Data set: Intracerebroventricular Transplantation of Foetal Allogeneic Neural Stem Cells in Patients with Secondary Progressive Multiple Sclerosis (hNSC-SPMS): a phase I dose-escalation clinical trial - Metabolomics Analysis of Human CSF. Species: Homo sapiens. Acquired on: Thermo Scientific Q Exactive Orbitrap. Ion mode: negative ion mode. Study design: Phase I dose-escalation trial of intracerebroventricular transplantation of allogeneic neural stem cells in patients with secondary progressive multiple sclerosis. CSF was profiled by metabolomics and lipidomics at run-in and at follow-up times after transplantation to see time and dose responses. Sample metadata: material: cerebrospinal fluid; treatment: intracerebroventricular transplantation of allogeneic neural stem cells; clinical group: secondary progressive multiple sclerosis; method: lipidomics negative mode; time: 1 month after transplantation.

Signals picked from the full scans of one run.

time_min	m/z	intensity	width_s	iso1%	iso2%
1.93	197.118	9.4e3	6	-	-
1.94	298.247	1.4e4	8	-	-
1.94	281.187	1.3e4	26	-	-
1.94	211.170	1.1e4	8	-	-
1.94	252.135	9.4e3	3	-	-
1.94	295.167	7.7e3	2	-	-
1.95	307.192	6.1e4	3	-	-
1.95	405.286	1.6e4	4	-	-
1.96	391.020	3.3e4	2	-	-
1.96	519.103	1.2e4	6	-	-
1.96	253.075	1.6e4	27	-	-
1.96	284.170	1.6e4	27	-	-
1.96	272.151	1.5e4	28	-	-
1.96	255.172	1.4e4	29	-	-
1.96	145.076	1.0e4	5	-	-
1.96	243.953	1.0e4	8	-	-
1.97	309.175	5.6e4	5	-	-
1.97	345.068	2.8e4	4	-	-
1.97	249.124	1.3e4	26	-	-
1.97	182.118	1.2e4	11	-	-
1.98	469.088	1.2e5	4	31	-
1.98	148.817	1.1e5	2	-	-
1.98	247.044	7.7e4	3	-	-
1.98	225.062	6.0e4	4	-	-
1.98	247.031	5.7e4	4	-	-
1.98	210.070	5.6e4	3	-	-
1.98	313.658	5.0e4	7	-	-
1.98	223.376	4.5e4	7	-	-
1.98	169.034	3.3e4	5	-	-
1.98	149.059	3.1e4	4	-	-
1.98	527.020	2.1e4	11	-	-
1.98	237.124	2.1e4	41	-	-
1.98	200.129	1.7e4	40	-	-
1.98	172.993	1.4e4	31	-	-
1.98	168.040	9.4e4	3	-	-
1.98	211.063	6.1e4	5	-	-
1.98	148.820	5.7e4	3	-	-
1.98	297.582	4.0e4	7	-	-
1.98	433.102	3.1e4	3	-	-
1.98	312.506	2.8e4	3	-	-
1.98	195.014	2.2e4	4	-	-
1.98	466.112	2.1e4	3	-	-
1.98	397.226	1.9e4	8	-	-
1.98	151.987	1.8e4	9	-	-
1.98	233.028	1.7e4	4	-	-
1.98	288.182	1.4e4	4	-	-
2.00	509.010	7.6e4	3	-	-
2.00	595.101	6.3e4	3	-	-
2.00	208.975	6.1e4	4	-	-
2.00	137.026	5.6e4	5	-	-
2.00	379.001	4.8e4	5	-	-
2.00	154.946	4.3e4	3	-	-
2.00	581.049	3.2e4	3	-	-
2.00	488.109	2.6e4	5	-	-
2.00	158.859	2.5e4	3	-	-
2.00	168.044	2.4e4	4	-	-
2.00	259.119	2.3e4	5	-	-
2.00	214.189	2.2e4	12	-	-
2.00	148.957	2.1e4	3	-	-
2.00	431.088	2.0e4	4	-	-
2.00	253.156	1.9e4	41	-	-
2.00	202.108	1.9e4	8	-	-
2.00	238.145	1.4e4	11	-	-
2.00	229.144	1.2e4	5	-	-
2.01	419.050	1.1e5	3	-	-
2.01	453.073	1.1e5	4	-	-
2.01	429.046	1.1e5	4	20	-
2.01	159.946	1.0e5	6	-	-
2.01	319.033	9.7e4	4	-	-
2.01	304.965	9.4e4	3	-	-
2.01	179.905	7.6e4	5	-	-
2.01	244.997	7.1e4	3	-	-
2.01	173.024	6.7e4	5	-	-
2.01	389.878	6.1e4	5	36	-
2.01	471.065	6.0e4	3	-	-
2.01	457.064	5.6e4	3	-	-
2.01	388.271	5.2e4	5	-	-
2.01	353.201	4.5e4	5	-	-
2.01	507.139	4.4e4	3	-	-
2.01	509.064	4.1e4	3	-	-
2.01	473.109	3.9e4	4	-	-
2.01	397.066	3.7e4	5	-	-
2.01	228.966	3.3e4	4	-	-
2.01	279.164	3.2e4	7	-	-
2.01	472.066	3.1e4	3	-	-
2.01	227.986	2.7e4	3	-	-
2.01	301.032	2.1e4	3	-	-
2.01	453.091	1.9e4	3	-	-
2.01	178.504	1.9e4	3	-	-
2.01	264.984	1.8e4	6	-	-
2.01	341.073	1.7e4	3	-	-
2.01	156.980	1.7e4	21	-	-
2.01	227.108	1.5e4	22	-	-
2.01	263.140	1.3e4	30	-	-
2.02	317.071	1.2e5	6	-	-
2.02	221.154	3.6e4	5	-	-
2.02	367.213	3.5e4	5	-	-
2.02	597.099	1.9e4	4	-	-
2.02	179.093	1.4e4	33	-	-
2.03	479.108	4.9e4	5	-	-
2.03	281.016	3.1e4	4	-	-
2.03	284.170	2.3e4	8	-	-
2.03	351.052	2.1e4	13	-	-
2.03	127.050	1.7e4	5	-	-
2.03	225.161	2.0e4	11	-	-
2.03	209.093	1.8e4	11	-	-
2.03	231.135	1.6e4	18	-	-
2.03	270.252	1.6e4	4	-	-
2.03	156.894	1.5e4	2	-	-
2.03	192.102	1.4e4	41	-	-
2.03	140.082	1.2e4	8	-	-
2.04	291.200	5.9e4	9	-	-
2.04	312.497	3.4e4	8	-	-
2.04	296.509	2.8e4	6	-	-
2.04	267.172	2.2e4	10	-	-
2.04	147.055	2.0e4	11	-	-
2.04	244.155	1.7e4	11	-	-
2.04	283.228	1.7e4	9	-	-
2.04	182.093	1.5e4	2	-	-
2.04	211.170	1.2e4	3	-	-
2.04	178.087	1.2e4	8	-	-
2.05	223.120	1.7e4	13	-	-
2.05	222.977	1.5e4	30	-	-
2.05	196.109	1.5e4	7	-	-
2.05	162.019	1.1e4	2	-	-
2.05	165.066	3.0e4	7	-	-
2.05	156.102	1.4e4	9	-	-
2.05	202.144	1.4e4	15	-	-
2.05	213.025	1.3e4	6	-	-
2.05	320.198	1.3e4	5	-	-
2.06	233.154	8.9e4	6	-	-
2.06	160.892	1.3e4	5	-	-
2.07	329.073	2.4e4	6	-	-
2.07	299.202	2.0e4	3	-	-
2.07	220.996	1.9e4	41	-	-
2.07	148.051	1.5e4	8	-	-
2.07	194.981	1.1e4	2	-	-
2.07	216.124	2.4e4	42	-	-
2.07	174.066	1.9e4	6	-	-
2.07	247.170	1.8e4	6	-	-
2.07	261.145	1.2e4	3	-	-
2.08	140.071	8.6e4	45	-	-
2.08	279.172	2.7e4	12	-	-
2.08	238.156	1.8e4	39	-	-
2.08	288.182	1.5e4	8	-	-
2.08	264.136	1.5e4	5	-	-
2.08	524.136	1.3e4	3	-	-
2.08	321.211	1.1e4	3	-	-
2.08	344.999	1.1e4	5	-	-
2.08	197.154	1.1e4	2	-	-
2.09	167.090	2.5e4	38	-	-
2.09	301.167	2.1e4	2	-	-
2.09	581.104	1.7e4	4	-	-
2.09	156.066	1.4e4	7	-	-
2.09	267.135	1.4e4	37	-	-
2.09	180.114	1.2e4	4	-	-
2.09	263.151	1.2e4	4	-	-
2.09	142.086	1.2e4	8	-	-
2.09	215.093	1.1e4	5	-	-
2.09	168.002	1.1e4	5	-	-
2.09	315.022	3.2e4	8	-	-
2.09	188.010	1.5e4	9	-	-
2.09	255.172	1.3e4	8	-	-
2.09	308.162	1.2e4	4	-	-
2.09	187.133	1.1e4	4	-	-
2.10	194.118	1.6e4	7	-	-
2.10	135.055	1.5e4	10	-	-
2.10	177.066	1.3e4	8	-	-
2.10	187.097	1.2e4	6	-	-
2.10	175.133	1.1e4	4	-	-
2.10	126.055	1.1e4	4	-	-
2.10	261.136	9.3e3	3	-	-
2.11	554.347	3.7e4	4	-	-
2.11	133.040	1.4e4	8	-	-
2.11	132.044	1.4e4	9	-	-
2.11	172.993	1.4e4	9	-	-
2.11	192.077	1.3e4	10	-	-
2.11	259.119	3.6e4	4	-	-
2.11	473.283	2.6e4	3	-	-
2.11	200.173	2.2e4	31	-	-
2.11	281.151	1.6e4	8	-	-
2.11	407.266	1.5e4	3	-	-
2.11	251.140	1.3e4	8	-	-
2.11	421.187	1.2e4	4	-	-
2.11	295.228	1.1e4	7	-	-
2.11	236.104	9.4e3	3	-	-
2.11	163.061	9.1e3	7	-	-
2.14	293.180	9.0e4	5	28	-
2.14	327.094	2.8e4	8	-	-
2.14	503.031	1.6e4	2	-	-
2.14	182.093	1.4e4	7	-	-
2.14	375.181	1.3e4	5	-	-
2.14	156.894	9.1e3	2	-	-
2.15	600.110	2.6e4	4	-	-
2.15	232.924	1.4e4	5	-	-
2.15	595.122	2.3e4	11	-	-
2.15	243.953	1.4e4	5	-	-
2.15	134.046	1.3e4	7	-	-
2.15	231.125	1.3e4	5	-	-
2.15	127.050	9.3e3	2	-	-
2.16	375.097	1.9e4	7	-	-
2.16	580.362	1.8e4	3	-	-
2.16	466.111	1.6e4	4	-	-
2.16	287.995	1.2e4	4	-	-
2.17	305.216	3.2e4	10	-	-
2.17	217.109	1.3e4	8	-	-
2.18	635.037	4.9e4	3	44	68
2.18	164.820	4.1e4	3	-	-
2.18	662.056	3.5e4	3	51	-
2.18	148.820	3.3e4	3	-	-
2.18	567.297	1.7e4	4	-	-
2.18	761.391	1.4e4	3	-	-
2.18	284.170	1.4e4	2	-	-
2.18	300.263	1.2e4	7	-	-
2.18	331.053	8.6e4	5	23	-
2.18	439.068	5.4e4	3	-	-
2.18	407.087	5.0e4	3	-	-
2.18	333.138	3.5e4	7	-	-
2.18	464.059	3.1e4	2	-	-
2.18	441.066	3.0e4	2	-	-
2.18	525.041	2.6e4	7	-	-
2.18	327.233	1.8e4	2	-	-
2.18	390.312	1.6e4	4	-	-
2.18	467.287	1.2e4	5	-	-
2.18	226.108	1.1e4	5	-	-
2.19	425.070	4.3e4	5	-	-
2.19	341.208	1.7e4	18	-	-
2.19	272.151	1.5e4	9	-	-
2.20	173.071	1.7e4	3	-	-
2.20	172.097	3.6e4	30	-	-
2.22	388.272	1.1e5	4	-	-
2.22	297.244	1.1e5	19	-	-
2.22	223.676	1.0e5	3	-	-
2.22	377.039	8.6e4	3	-	-
2.22	261.042	7.9e4	4	-	-
2.22	224.671	7.7e4	3	-	-
2.22	284.992	5.7e4	12	-	-
2.22	500.073	5.3e4	7	-	-
2.22	501.087	4.8e4	4	-	-
2.22	199.133	4.3e4	122	-	-
2.22	154.050	2.4e4	10	-	-
2.22	144.102	1.8e4	14	-	-
2.23	222.936	1.2e5	3	-	-
2.23	206.996	8.8e4	4	-	-
2.23	595.101	8.5e4	6	-	-
2.23	433.030	7.6e4	6	-	-
2.23	500.091	7.3e4	5	-	-
2.23	305.198	7.1e4	20	-	-
2.23	242.038	6.6e4	5	-	-
2.23	464.096	5.9e4	5	-	-
2.23	143.045	5.9e4	79	-	-
2.23	507.048	4.3e4	7	-	-
2.23	255.196	4.3e4	20	-	-
2.23	215.009	4.2e4	16	-	-
2.23	526.091	4.2e4	7	-	-
2.23	238.957	3.9e4	3	-	-
2.23	271.228	3.7e4	18	-	-
2.23	192.980	2.8e4	5	-	-
2.23	377.021	2.8e4	5	-	-
2.23	224.129	2.6e4	6	-	-
2.24	222.933	8.8e4	7	-	-
2.24	235.974	6.8e4	62	-	-
2.24	284.974	6.2e4	5	-	-
2.24	299.259	5.9e4	21	-	-
2.24	596.102	5.6e4	8	-	-
2.24	243.036	5.6e4	8	-	-
2.24	361.081	5.6e4	4	-	-
2.24	597.100	4.8e4	6	-	-
2.24	473.109	4.8e4	6	-	-
2.24	488.108	3.7e4	4	-	-
2.24	226.036	3.7e4	4	-	-
2.24	225.124	3.4e4	3	-	-
2.24	435.008	3.2e4	3	-	-
2.24	191.093	2.5e4	8	-	-
2.25	149.199	1.1e5	2	-	-
2.25	447.081	5.4e4	5	-	-
2.25	509.119	4.9e4	8	-	-
2.25	527.020	4.6e4	5	-	-
2.25	501.070	4.2e4	6	-	-
2.25	344.053	2.6e4	6	-	-
2.25	166.993	2.6e4	7	-	-
2.25	228.124	2.5e4	38	-	-
2.25	125.071	2.1e4	5	-	-
2.25	279.233	7.1e4	3	-	-
2.25	157.097	6.1e4	9	-	-
2.25	180.102	3.8e4	44	-	-
2.25	191.082	3.2e4	12	-	-
2.25	210.113	3.2e4	6	-	-
2.25	126.904	1.7e4	36	-	-
2.26	242.221	4.1e4	19	-	-
2.26	255.135	3.6e4	2	-	-
2.26	417.286	2.4e4	2	-	-
2.27	391.020	6.3e4	3	-	-
2.28	594.123	4.7e4	34	-	-
2.28	298.247	2.5e4	6	-	-
2.28	161.071	2.4e4	4	-	-
2.28	144.065	2.2e4	2	-	-
2.29	508.086	9.8e4	4	-	-
2.29	433.102	8.5e4	8	-	-
2.29	551.091	4.6e4	2	-	-
2.29	448.117	2.3e4	4	-	-
2.29	152.985	2.2e4	7	-	-
2.30	152.967	1.2e5	6	-	-
2.30	470.088	9.9e4	4	-	-
2.30	153.002	7.1e4	5	-	-
2.30	179.056	4.7e4	6	-	-
2.30	436.206	4.5e4	26	-	-
2.30	151.987	4.2e4	5	-	-
2.30	136.972	4.1e4	5	-	-
2.30	137.026	2.7e4	7	-	-
2.30	169.016	2.5e4	5	-	-
2.30	187.022	1.9e4	4	-	-
2.31	169.034	1.1e5	4	-	-
2.31	193.035	1.0e5	4	-	-
2.31	247.031	9.9e4	5	-	-
2.31	147.029	7.7e4	5	-	-
2.31	207.087	7.0e4	6	-	-
2.31	135.047	6.9e4	7	-	-
2.31	211.046	6.5e4	6	-	-
2.31	133.985	6.2e4	6	-	-
2.31	195.015	4.1e4	6	-	-
2.31	134.956	2.6e4	6	-	-
2.31	159.014	2.2e4	9	-	-
2.32	179.019	6.7e4	5	-	-
2.32	154.946	5.5e4	6	-	-
2.32	213.025	3.1e4	6	-	-
2.33	244.997	8.8e4	6	-	-
2.33	287.045	8.3e4	4	-	-
2.33	507.139	7.1e4	6	-	-
2.33	283.995	6.8e4	25	-	-
2.33	472.067	6.6e4	5	-	-
2.33	203.029	4.8e4	4	-	-
2.33	488.108	4.2e4	6	-	-
2.33	227.165	4.2e4	61	-	-
2.33	566.017	4.2e4	3	-	-
2.33	388.865	4.1e4	5	-	-
2.33	467.287	3.3e4	6	-	-
2.33	239.140	2.8e4	3	-	-
2.34	388.282	1.2e5	5	-	-
2.34	579.070	1.1e5	6	40	38
2.34	511.007	1.0e5	11	33	-
2.34	306.961	8.4e4	3	-	-
2.34	359.048	7.6e4	7	-	-
2.34	490.998	7.4e4	3	-	-
2.34	418.959	7.4e4	14	-	-
2.34	493.124	6.4e4	5	-	-
2.34	527.021	6.3e4	4	-	-
2.34	685.116	6.2e4	6	-	-
2.34	465.093	6.0e4	3	-	-
2.34	305.964	5.7e4	6	-	-
2.34	525.079	5.5e4	7	-	-
2.34	430.048	4.9e4	4	-	-
2.34	477.093	4.5e4	6	-	-
2.34	302.023	4.5e4	6	-	-
2.34	473.063	4.3e4	4	-	-
2.34	463.328	4.2e4	4	-	-
2.34	267.054	3.9e4	6	-	-
2.34	282.986	3.6e4	5	-	-
2.34	1357.249	3.6e4	5	-	-
2.34	656.070	3.3e4	3	-	-
2.34	225.124	2.9e4	6	-	-
2.34	197.093	2.3e4	4	-	-
2.34	134.046	2.1e4	6	-	-
2.34	215.005	1.8e4	6	-	-
2.35	208.976	9.6e4	5	-	-
2.35	274.972	7.8e4	4	-	-
2.35	473.109	5.5e4	6	-	-
2.35	565.018	5.5e4	9	-	-
2.35	517.030	5.4e4	4	-	-
2.35	732.066	4.8e4	4	-	-
2.35	491.090	4.5e4	4	-	-
2.35	266.962	3.9e4	12	-	-
2.35	302.985	3.7e4	5	-	-
2.36	479.108	8.0e4	7	48	-
2.36	345.032	5.8e4	7	-	-
2.36	198.113	3.3e4	9	-	-
2.37	323.220	7.2e4	3	-	-
2.37	188.129	3.9e4	13	-	-
2.37	262.156	2.5e4	8	-	-
2.37	234.125	2.4e4	9	-	-
2.38	655.421	6.8e4	4	-	-
2.38	313.042	6.5e4	4	-	-
2.38	454.069	6.1e4	8	-	-
2.38	523.135	5.2e4	21	-	-
2.38	397.245	4.2e4	4	-	-
2.38	286.166	4.1e4	56	-	-
2.38	371.120	4.0e4	3	-	-
2.38	255.659	3.1e4	3	-	-
2.38	236.971	2.8e4	9	-	-
2.38	201.062	2.4e4	6	-	-
2.38	150.055	1.9e4	4	-	-
2.39	269.151	7.0e4	21	-	-
2.39	477.249	6.5e4	27	-	-
2.39	197.129	4.2e4	121	-	-
2.40	389.309	1.1e5	10	-	-
2.40	213.149	5.3e4	22	-	-
2.41	238.677	1.1e5	4	-	-
2.41	224.670	1.0e5	3	-	-
2.41	447.081	8.2e4	7	-	-
2.41	598.081	5.3e4	5	-	-
